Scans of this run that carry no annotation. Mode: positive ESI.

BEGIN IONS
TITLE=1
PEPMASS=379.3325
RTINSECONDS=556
247.094 6
257.101 4
275.117 31
276.142 9
287.134 16
293.120 37
294.141 10
305.177 11
319.204 10
320.165 4
331.166 4
333.183 15
334.200 4
337.188 6
343.186 12
361.161 100
362.176 23
END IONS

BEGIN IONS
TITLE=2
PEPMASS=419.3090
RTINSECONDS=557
184.061 12
197.053 5
267.088 19
268.123 20
269.092 8
373.163 5
375.191 100
376.235 16
END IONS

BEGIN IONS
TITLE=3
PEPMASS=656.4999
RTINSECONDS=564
203.055 4
246.130 5
247.147 6
255.105 5
259.070 7
260.130 8
261.137 11
262.208 5
275.128 14
280.002 7
283.118 6
285.135 10
287.173 6
298.017 5
299.148 8
301.148 11
303.151 7
313.158 16
314.161 5
316.192 4
317.159 5
318.205 6
319.184 4
331.160 79
332.113 9
333.242 10
341.110 9
349.090 12
359.143 24
360.112 13
377.132 100
378.177 14
614.135 7
620.170 8
638.258 28
639.226 11
END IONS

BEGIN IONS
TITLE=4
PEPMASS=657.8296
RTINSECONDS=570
186.084 7
225.928 7
261.146 16
262.100 12
275.117 11
277.029 7
279.975 14
293.003 7
298.045 8
318.222 8
319.184 21
320.116 10
321.062 10
331.180 21
333.187 16
341.142 19
342.108 7
343.088 8
344.053 8
349.114 8
351.167 9
359.175 19
361.154 13
377.196 32
378.146 13
379.143 45
379.953 7
414.109 100
415.126 18
527.304 8
555.210 10
583.158 8
600.193 48
601.256 11
638.070 9
640.205 20
END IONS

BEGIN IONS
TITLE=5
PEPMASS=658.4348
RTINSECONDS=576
209.056 9
223.207 12
232.073 9
245.077 12
247.127 10
255.145 10
259.070 16
275.157 19
280.123 14
293.139 15
301.149 19
313.164 11
319.172 18
331.213 48
332.230 24
333.188 35
341.174 23
343.108 11
351.166 20
352.205 10
359.199 36
360.163 10
361.182 32
377.170 100
378.196 41
379.196 89
380.191 27
396.106 9
414.092 87
415.179 15
600.220 35
622.217 15
638.175 44
639.193 14
640.229 46
641.175 18
END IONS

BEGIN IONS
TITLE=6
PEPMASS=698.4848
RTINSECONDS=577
269.139 9
270.976 5
302.055 16
305.080 16
306.092 5
343.204 6
357.141 5
400.187 42
401.170 19
402.218 8
417.156 42
418.234 12
419.158 25
420.202 8
421.258 6
441.158 44
442.153 12
452.121 44
453.096 10
454.131 12
575.106 8
586.352 100
587.322 43
588.283 5
589.119 4
604.169 10
605.187 4
648.196 11
650.229 5
668.236 5
670.119 5
678.302 16
678.560 4
679.362 17
680.376 7
681.260 7
END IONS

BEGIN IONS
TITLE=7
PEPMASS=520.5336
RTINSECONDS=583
184.064 95
185.041 6
502.303 100
503.269 29
504.324 5
END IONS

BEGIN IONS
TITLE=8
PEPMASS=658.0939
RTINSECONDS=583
224.042 5
239.151 5
245.122 7
259.095 5
261.150 6
264.162 5
275.110 8
280.142 6
293.152 6
301.212 6
313.146 8
317.210 7
319.213 9
331.174 36
332.153 12
333.208 12
341.157 12
343.207 9
351.194 6
359.157 23
361.174 14
377.188 100
378.167 20
379.200 47
380.153 7
414.126 29
415.137 8
596.216 6
600.239 9
614.205 5
620.257 7
622.170 6
638.200 30
639.224 12
640.189 16
641.251 6
END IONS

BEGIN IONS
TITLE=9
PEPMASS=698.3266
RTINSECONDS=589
267.090 8
268.137 8
269.152 19
302.077 23
305.102 11
318.147 8
375.162 14
400.183 28
401.131 16
402.190 14
403.125 7
417.171 14
418.112 9
419.184 95
420.144 22
441.273 7
452.098 100
453.135 18
454.162 41
510.098 11
576.060 8
584.260 11
585.326 12
587.300 11
589.154 9
604.197 9
606.081 7
640.123 14
641.255 8
648.254 20
649.167 9
650.193 19
662.271 7
679.329 10
680.064 6
681.288 11
END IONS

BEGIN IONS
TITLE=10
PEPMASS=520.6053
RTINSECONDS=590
184.019 24
502.253 100
503.263 31
504.314 7
END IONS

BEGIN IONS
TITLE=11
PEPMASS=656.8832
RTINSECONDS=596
255.072 5
256.976 6
259.133 9
260.058 6
261.171 12
271.073 4
274.228 4
275.059 8
276.130 5
283.122 10
284.121 4
286.310 8
298.160 8
299.132 6
300.094 4
302.203 5
313.114 16
314.191 6
317.090 9
319.146 11
331.214 53
332.220 13
333.178 14
335.128 4
341.090 14
342.117 8
350.140 4
359.132 34
377.175 100
378.125 11
379.257 5
414.047 19
600.175 6
638.170 22
639.186 9
640.177 6
END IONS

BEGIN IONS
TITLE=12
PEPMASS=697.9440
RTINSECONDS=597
268.173 5
305.056 18
306.135 12
371.155 6
385.066 8
399.138 6
400.153 100
401.174 29
402.257 26
403.164 6
417.139 49
418.104 9
419.203 7
453.171 8
454.071 7
560.254 7
575.166 16
587.192 21
588.333 8
589.201 9
590.236 6
604.112 18
604.274 7
605.163 10
606.086 8
640.253 5
646.222 7
647.152 18
648.120 28
648.279 13
649.239 23
650.268 32
651.127 7
678.199 19
679.227 17
680.220 10
END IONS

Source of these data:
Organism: Fungi
MS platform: amaZon X
Study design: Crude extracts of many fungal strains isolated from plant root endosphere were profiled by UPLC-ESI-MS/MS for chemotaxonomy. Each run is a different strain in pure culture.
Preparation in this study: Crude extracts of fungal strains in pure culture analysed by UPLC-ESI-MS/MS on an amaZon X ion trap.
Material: crude extract of pure fungal culture
Setting: root endosphere isolate
Method: UPLC-ESI-MS/MS, amaZon X
Title: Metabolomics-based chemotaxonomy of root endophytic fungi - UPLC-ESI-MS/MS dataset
